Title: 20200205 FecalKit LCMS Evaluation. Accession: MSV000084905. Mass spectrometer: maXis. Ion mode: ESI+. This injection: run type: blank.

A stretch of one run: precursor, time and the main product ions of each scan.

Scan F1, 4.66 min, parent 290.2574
- Large: 290.256
- Small: 242.234; 243.238; 122.054; 90.947; 88.045; 130.976; 247.037; 97.039; 210.865; 252.069; 245.144; 161.130; 136.024

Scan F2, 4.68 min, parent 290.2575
- Large: 290.258; 242.234
- Small: 118.062; 122.057; 272.241; 206.868; 198.153; 90.950; 126.002; 210.209; 88.048; 101.040; 196.902; 233.862

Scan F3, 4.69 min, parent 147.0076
- Large: 105.977; 123.990; 147.008
- Small: 107.033; 142.001; 123.941; 103.974

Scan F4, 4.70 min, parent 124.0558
- Large: 84.932; 89.921; 91.025; 97.902; 105.993; 99.917; 96.966

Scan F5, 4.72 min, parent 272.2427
- Large: 254.233; 192.920; 267.920; 97.039; 213.843; 209.926; 201.922; 214.919; 163.970; 213.123; 107.060; 237.928; 84.929; 132.902

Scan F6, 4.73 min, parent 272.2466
- Large: 254.233; 272.246; 270.297; 178.883; 196.045; 230.127; 250.077; 255.246; 182.915; 86.035; 170.995; 206.912; 119.063; 247.977

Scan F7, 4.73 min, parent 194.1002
- Large: 194.100; 135.020; 151.041
- Small: 84.928; 130.973; 165.030; 137.071; 148.991; 87.895; 99.959; 154.017; 113.913; 170.945; 108.932

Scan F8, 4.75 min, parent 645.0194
- Large: 645.025; 266.994; 553.061; 206.972; 279.116; 602.787; 124.060; 277.010; 600.761; 418.772; 430.973; 313.825; 394.968; 455.953

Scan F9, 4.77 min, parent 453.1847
- Large: 453.186; 80.924; 115.010
- Small: 353.375; 259.847; 378.800; 295.205; 451.243; 378.981; 404.835; 361.859; 277.196; 444.131; 216.954

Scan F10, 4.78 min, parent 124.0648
- Large: 124.062
- Small: 99.919; 80.024; 116.942; 83.030; 84.027; 97.903

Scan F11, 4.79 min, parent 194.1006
- Large: 194.099; 135.020; 84.928; 151.065
- Small: 119.013; 169.930; 124.004; 157.010; 151.042; 153.003; 170.942; 128.968; 114.893; 112.963

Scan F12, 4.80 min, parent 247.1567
- Large: 124.062; 247.153
- Small: 148.065; 89.025; 219.066; 82.007; 153.000; 185.954; 206.954; 133.074; 203.087; 215.077; 222.933; 204.983

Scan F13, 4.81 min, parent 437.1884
- Large: 437.190
- Small: 330.009; 392.972; 327.757; 382.972; 125.069; 394.471; 204.864; 383.346; 204.992; 269.061; 377.011; 416.131; 341.386

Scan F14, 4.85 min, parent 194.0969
- Large: 135.020; 125.942; 84.999; 137.072; 173.059; 148.962; 152.977; 188.903; 172.901; 129.030; 175.126; 96.895; 144.904; 151.926

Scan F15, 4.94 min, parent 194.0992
- Large: 194.100; 84.929
- Small: 135.017; 151.944; 177.081; 99.958; 147.059; 112.967; 130.976; 118.922; 133.063; 152.924; 83.052; 133.944

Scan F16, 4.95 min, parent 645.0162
- Large: 627.056; 645.007; 622.011; 298.147; 375.960; 586.444; 591.988; 343.124; 579.112; 413.079; 612.007; 568.947; 610.832; 223.073

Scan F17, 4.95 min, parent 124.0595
- Large: 124.062
- Small: 106.001; 82.909; 113.935

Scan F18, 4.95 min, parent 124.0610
- Large: 124.061
- Small: 83.030; 84.930; 114.937; 87.991; 113.940; 82.948; 122.076; 82.913; 102.944; 116.939

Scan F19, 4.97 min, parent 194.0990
- Large: 194.101; 130.976; 135.022
- Small: 84.930; 95.020; 149.044; 153.959; 149.112; 130.917; 144.015; 102.943; 181.040; 156.989; 174.956

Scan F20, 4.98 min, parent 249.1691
- Large: 249.171; 125.066
- Small: 119.059; 124.065; 210.880; 114.986; 217.106; 184.965; 228.928; 162.073; 193.073; 94.952; 166.959; 134.918

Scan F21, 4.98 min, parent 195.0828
- Large: 167.049; 195.081; 135.022; 123.055; 151.062; 124.966; 172.956; 137.068; 168.052; 97.074; 125.938
- Small: 82.950; 109.038; 113.936

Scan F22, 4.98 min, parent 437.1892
- Large: 437.188
- Small: 243.093; 404.441; 373.448; 117.975; 288.924; 347.090; 418.921; 256.999; 379.398; 310.065; 81.042; 363.923; 156.070

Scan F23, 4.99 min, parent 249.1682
- Large: 249.169
- Small: 229.058; 165.094; 191.017; 176.978; 207.123; 166.953; 203.870; 114.894; 212.035; 98.945; 124.068; 133.074; 203.042

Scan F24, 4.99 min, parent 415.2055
- Large: 119.061
- Small: 120.061; 135.056; 415.208; 281.124; 185.082; 338.898; 119.096; 319.160; 109.038; 84.997; 282.132; 150.929; 195.889

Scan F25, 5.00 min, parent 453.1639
- Large: 453.165
- Small: 364.025; 248.922; 292.884; 205.919; 275.971; 140.972; 274.990; 278.130; 163.019; 223.024; 241.163; 137.076; 358.984

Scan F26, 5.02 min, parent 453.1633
- Large: 453.165
- Small: 237.062; 198.886; 208.917; 191.916; 402.357; 410.007; 294.886; 384.911; 397.092; 196.076; 226.144; 304.995; 376.037

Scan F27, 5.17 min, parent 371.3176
- Large: 268.252; 269.255; 332.892; 348.998
- Small: 290.977; 209.950; 158.948; 307.005; 217.077; 297.975; 254.135; 339.991; 358.824; 199.921

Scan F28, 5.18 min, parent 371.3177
- Large: 268.252; 349.003; 269.261; 371.322; 254.917; 229.909; 250.851; 310.796; 309.033
- Small: 300.146; 327.950; 215.055; 76.974; 247.923

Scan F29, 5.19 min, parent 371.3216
- Large: 268.248; 348.995; 269.253; 369.147; 123.057
- Small: 271.918; 309.952; 338.992; 85.035; 272.905; 325.076; 347.991; 343.963; 351.071

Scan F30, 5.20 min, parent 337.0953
- Large: 337.096
- Small: 190.875; 184.877; 80.915; 323.926; 168.997; 262.925; 295.888; 335.209; 224.977; 235.116; 283.060; 313.900; 153.876

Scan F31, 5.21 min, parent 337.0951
- Large: 337.097
- Small: 146.870; 335.210; 319.281; 315.886; 82.914; 95.057; 258.854; 258.913; 278.133; 316.135; 318.920; 211.036; 234.064

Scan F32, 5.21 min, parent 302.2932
- Large: 302.292
- Small: 202.002; 212.911; 200.066; 277.990; 132.965; 280.977; 294.840; 126.926; 145.068; 187.046; 123.092; 284.279; 232.997

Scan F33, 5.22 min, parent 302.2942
- Large: 302.294
- Small: 277.950; 281.091; 236.043; 218.963; 259.119; 297.877; 283.034; 153.032; 131.009; 175.006; 169.030; 155.116; 219.927

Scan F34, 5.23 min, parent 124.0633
- Large: 124.062
- Small: 113.936; 84.930; 103.980; 105.973; 83.907; 116.944

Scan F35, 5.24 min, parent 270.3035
- Large: 270.304
- Small: 133.064; 210.046; 186.211; 188.046; 138.030; 137.035; 228.960; 254.027; 120.993; 211.037; 120.899; 150.022; 208.960

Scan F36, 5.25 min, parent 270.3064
- Large: 270.304
- Small: 260.918; 176.935; 216.890; 230.871; 221.015; 222.946; 186.904; 177.071; 233.079; 206.914; 111.019; 135.095; 150.904

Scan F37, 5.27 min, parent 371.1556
- Large: 371.155; 338.989; 268.247; 249.842; 369.173; 348.995
- Small: 319.188; 313.893; 359.955; 76.975; 186.996; 267.918; 352.955; 296.834

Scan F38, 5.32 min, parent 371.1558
- Large: 371.158
- Small: 317.174; 254.907; 339.002; 230.085; 264.887; 300.898; 356.034; 133.013; 132.953; 340.954; 233.831; 241.160; 333.941

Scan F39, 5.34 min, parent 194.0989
- Large: 194.101; 135.020
- Small: 97.966; 142.942; 117.011; 176.021; 84.928; 134.940; 148.991; 151.946; 83.015; 184.007; 188.950; 154.976

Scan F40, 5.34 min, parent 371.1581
- Large: 371.155; 355.136
- Small: 338.790; 235.937; 360.008; 306.956; 298.954; 94.993; 369.255; 327.182; 162.987; 107.936; 137.072; 263.020

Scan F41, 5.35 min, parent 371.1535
- Large: 371.153; 349.002; 131.008; 229.907; 311.139; 328.717
- Small: 140.122; 202.857; 232.910; 369.274; 248.920; 314.832; 329.982; 164.991

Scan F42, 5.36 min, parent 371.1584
- Large: 371.154; 348.990; 355.253
- Small: 271.877; 329.190; 229.901; 121.087; 346.024; 186.000; 338.935; 316.037; 346.920; 347.992; 367.984

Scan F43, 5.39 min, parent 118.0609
- Large: 118.060
- Small: 76.896; 114.990; 80.959; 76.008

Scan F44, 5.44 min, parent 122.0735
- Large: 122.071
- Small: 81.906; 109.028; 100.925; 103.980; 99.923; 90.919; 120.058; 113.940

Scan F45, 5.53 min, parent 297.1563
- Large: 297.156
- Small: 214.902; 250.927; 154.047; 128.908; 137.039; 210.967; 268.956; 277.209; 279.234; 124.022; 250.958; 276.030; 161.978

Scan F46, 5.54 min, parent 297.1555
- Large: 297.156
- Small: 257.234; 186.904; 263.880; 237.941; 189.897; 117.013; 194.114; 271.962; 295.118; 295.211; 165.005; 213.882; 137.038

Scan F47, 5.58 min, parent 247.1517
- Large: 124.062; 247.152
- Small: 212.130; 232.073; 169.101; 145.025; 176.104; 125.064; 147.896; 221.153; 149.996; 184.091; 187.010; 83.032

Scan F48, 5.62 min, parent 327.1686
- Large: 327.168; 113.033; 297.154
- Small: 125.070; 325.080; 146.916; 214.905; 174.006; 289.933; 185.132; 325.109; 197.058; 180.884; 262.918

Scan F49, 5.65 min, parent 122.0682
- Large: 122.072
- Small: 113.937; 99.921; 118.012; 120.056; 90.914; 103.980; 80.911

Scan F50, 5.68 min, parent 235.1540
- Large: 235.155
- Small: 99.959; 84.929; 179.087; 201.958; 194.915; 147.093; 179.860; 155.081; 222.888; 230.937; 166.966; 180.097; 193.925

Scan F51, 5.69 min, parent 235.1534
- Large: 235.155
- Small: 179.088; 194.839; 179.891; 118.973; 188.935; 158.033; 212.924; 117.972; 154.890; 192.918; 77.008; 99.958; 160.989

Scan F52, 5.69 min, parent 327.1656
- Large: 327.170
- Small: 80.917; 255.883; 123.057; 250.026; 227.139; 134.905; 217.907; 123.022; 153.140; 241.043; 251.916; 169.011; 261.087

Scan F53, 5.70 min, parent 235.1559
- Large: 235.153
- Small: 199.899; 225.120; 183.068; 179.081; 202.913; 137.000; 192.825; 101.917; 224.859; 130.978; 111.091; 107.032; 194.847

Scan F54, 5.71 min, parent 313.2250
- Large: 313.224
- Small: 153.075; 237.092; 135.094; 104.014; 112.885; 186.906; 296.856; 134.026; 251.895; 80.917; 227.907; 250.194; 195.052

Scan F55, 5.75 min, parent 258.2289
- Large: 258.229; 230.232
- Small: 231.238; 212.219; 240.219; 225.919; 241.225; 212.148; 236.026; 178.871; 122.049; 232.909; 137.111; 166.960

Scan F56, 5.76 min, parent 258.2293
- Large: 258.229; 230.232
- Small: 231.236; 240.221; 205.936; 195.015; 81.040; 199.004; 174.039; 205.909; 177.938; 201.881; 134.908; 222.941

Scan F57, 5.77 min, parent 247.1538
- Large: 124.062; 247.152
- Small: 125.062; 185.147; 189.101; 180.888; 204.860; 222.137; 232.919; 224.893; 221.129; 174.974; 204.129; 97.964

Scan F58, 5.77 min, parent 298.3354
- Large: 298.336
- Small: 109.072; 163.007; 140.988; 148.056; 155.875; 296.274; 279.215; 227.963; 256.845; 289.116; 197.049; 289.077; 241.104

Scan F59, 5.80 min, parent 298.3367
- Large: 298.336; 296.690
- Small: 89.032; 245.070; 124.996; 149.109; 216.904; 231.930; 238.103; 94.986; 252.888; 266.952; 282.241; 223.944

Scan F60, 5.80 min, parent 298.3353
- Large: 298.333; 123.090; 186.197; 238.946; 216.895
- Small: 150.913; 173.113; 176.131; 255.103; 274.083; 141.070; 229.972; 165.037; 203.089

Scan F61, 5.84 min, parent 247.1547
- Large: 124.063
- Small: 125.066; 84.927; 206.123; 118.959; 199.018; 102.949; 204.930; 200.870; 234.021; 112.949; 212.129; 176.102; 237.863

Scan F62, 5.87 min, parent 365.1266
- Large: 365.126; 132.958; 363.208; 267.930
- Small: 84.929; 137.113; 326.852; 348.223; 307.186; 166.844; 179.938; 185.046; 314.973; 80.916

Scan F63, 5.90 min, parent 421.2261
- Large: 421.224; 419.186
- Small: 295.186; 146.958; 361.239; 130.976; 365.188; 329.932; 268.109; 205.915; 358.034; 372.897; 375.016; 175.853

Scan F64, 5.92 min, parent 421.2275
- Large: 421.226; 419.174; 321.142
- Small: 209.064; 417.949; 146.961; 225.048; 199.007; 381.126; 414.164; 363.099; 292.844; 265.132; 279.096

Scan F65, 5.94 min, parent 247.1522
- Large: 124.062; 203.119
- Small: 125.065; 221.133; 247.154; 165.086; 222.139; 212.127; 153.000; 190.052; 204.875; 212.985; 222.828; 238.907

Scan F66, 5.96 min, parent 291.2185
- Large: 291.220
- Small: 247.103; 117.969; 237.141; 272.973; 188.901; 184.842; 229.077; 151.050; 176.014; 80.913; 190.947; 249.930; 133.999

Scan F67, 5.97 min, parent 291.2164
- Large: 291.218
- Small: 252.008; 93.011; 200.932; 201.117; 103.014; 270.886; 193.039; 213.137; 268.943; 270.936; 272.037; 256.936; 138.986

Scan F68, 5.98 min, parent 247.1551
- Large: 124.062; 247.154
- Small: 148.067; 83.030; 165.093; 233.063; 212.130; 111.017; 187.085; 151.972; 180.875; 185.110; 240.918; 169.087

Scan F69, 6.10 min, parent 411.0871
- Large: 411.087
- Small: 154.004; 347.828; 384.457; 301.132; 352.869; 169.069; 176.875; 297.044; 376.104; 344.203; 234.848; 391.343; 144.972

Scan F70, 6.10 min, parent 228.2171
- Large: 228.217
- Small: 143.982; 90.949; 188.937; 192.950; 150.116; 215.007; 155.955; 192.122; 123.052; 185.057; 156.155; 186.810; 199.169

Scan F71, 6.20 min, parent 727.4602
- Large: 727.463
- Small: 700.920; 567.549; 641.344; 712.928; 621.027; 463.231; 492.264; 170.066; 347.160; 231.044; 488.039; 157.012; 625.084

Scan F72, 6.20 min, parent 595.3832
- Large: 595.378
- Small: 272.964; 509.265; 126.041; 265.028; 145.079; 441.199; 183.998; 144.984; 346.014; 440.923; 466.987; 593.307; 297.000

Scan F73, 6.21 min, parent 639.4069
- Large: 639.410
- Small: 274.118; 180.096; 295.826; 451.005; 150.909; 313.943; 578.995; 598.546; 449.836; 165.879; 381.869; 620.540; 637.533

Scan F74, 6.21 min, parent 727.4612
- Large: 727.458
- Small: 170.073; 215.072; 623.072; 270.896; 286.966; 365.857; 684.434; 353.877; 666.822; 286.824; 627.909; 641.353; 689.026

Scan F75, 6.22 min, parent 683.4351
- Large: 683.436
- Small: 597.329; 230.099; 394.173; 214.028; 604.927; 238.928; 401.047; 549.213; 590.125; 629.043; 155.050; 413.959; 316.176

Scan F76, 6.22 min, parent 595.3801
- Large: 595.385
- Small: 303.129; 271.161; 509.281; 532.071; 313.020; 367.943; 164.995; 289.206; 406.881; 199.050; 321.995; 214.105; 578.447

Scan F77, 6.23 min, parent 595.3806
- Large: 595.381
- Small: 334.921; 563.108; 331.162; 509.267; 436.849; 333.007; 357.221; 593.411; 224.893; 451.231; 213.077; 381.189; 151.062

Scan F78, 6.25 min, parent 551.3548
- Large: 551.353
- Small: 465.236; 509.109; 248.200; 279.099; 469.757; 139.051; 549.255; 180.870; 273.877; 390.960; 466.245; 484.368; 230.096

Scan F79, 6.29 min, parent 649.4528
- Large: 649.450
- Small: 531.265; 552.737; 342.024; 337.187; 221.026; 520.680; 483.844; 570.118; 346.865; 370.868; 449.008; 607.321; 172.971

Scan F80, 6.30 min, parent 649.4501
- Large: 649.453
- Small: 424.427; 206.839; 372.107; 260.118; 386.861; 407.205; 503.041; 219.122; 367.170; 274.960; 604.702; 178.866; 205.166

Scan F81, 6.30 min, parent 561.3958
- Large: 561.400
- Small: 335.093; 201.048; 524.161; 515.988; 249.065; 296.011; 331.213; 82.973; 390.984; 455.115; 235.150; 82.915; 317.809

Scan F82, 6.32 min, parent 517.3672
- Large: 517.365
- Small: 249.110; 454.125; 253.138; 465.503; 127.016; 366.903; 377.880; 107.942; 468.008; 256.960; 380.909; 341.740; 350.177

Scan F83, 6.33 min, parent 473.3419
- Large: 473.342
- Small: 155.047; 240.012; 251.027; 392.941; 336.925; 80.910; 422.500; 121.077; 180.874; 375.038; 197.060; 182.908; 263.102

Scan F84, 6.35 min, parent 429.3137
- Large: 429.312
- Small: 342.653; 288.985; 204.993; 147.094; 149.074; 344.906; 344.222; 410.013; 287.118; 327.172; 339.037; 423.096; 192.826

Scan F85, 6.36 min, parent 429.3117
- Large: 429.314
- Small: 369.175; 232.842; 190.925; 219.157; 231.857; 425.047; 153.070; 279.213; 212.946; 249.842; 355.866; 160.994; 159.095

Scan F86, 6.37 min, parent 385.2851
- Large: 385.286
- Small: 275.034; 368.920; 188.937; 137.070; 85.033; 115.067; 349.858; 378.704; 383.189; 207.015; 90.950; 255.100; 283.320

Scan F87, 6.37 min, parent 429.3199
- Large: 360.248; 252.877; 218.980; 284.160; 329.863; 149.008; 163.017; 262.841; 239.887; 256.120; 290.952; 221.098; 114.926; 130.979

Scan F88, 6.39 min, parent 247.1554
- Large: 124.061
- Small: 212.125; 203.118; 125.068; 148.062; 130.975; 189.089; 177.109; 203.762; 216.052; 202.016; 100.943; 216.925; 140.928

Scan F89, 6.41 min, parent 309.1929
- Large: 309.193
- Small: 213.065; 131.011; 251.970; 201.023; 207.870; 277.032; 124.063; 240.886; 234.942; 121.035; 126.986; 216.932; 184.812

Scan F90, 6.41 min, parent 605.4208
- Large: 605.423
- Small: 250.098; 457.310; 603.261; 153.035; 428.773; 578.237; 240.047; 489.996; 603.805; 323.908; 521.182; 556.975; 408.791

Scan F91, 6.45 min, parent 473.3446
- Large: 473.342
- Small: 253.137; 339.936; 363.181; 387.369; 137.111; 453.134; 104.963; 167.974; 246.859; 311.257; 121.074; 304.912; 166.975
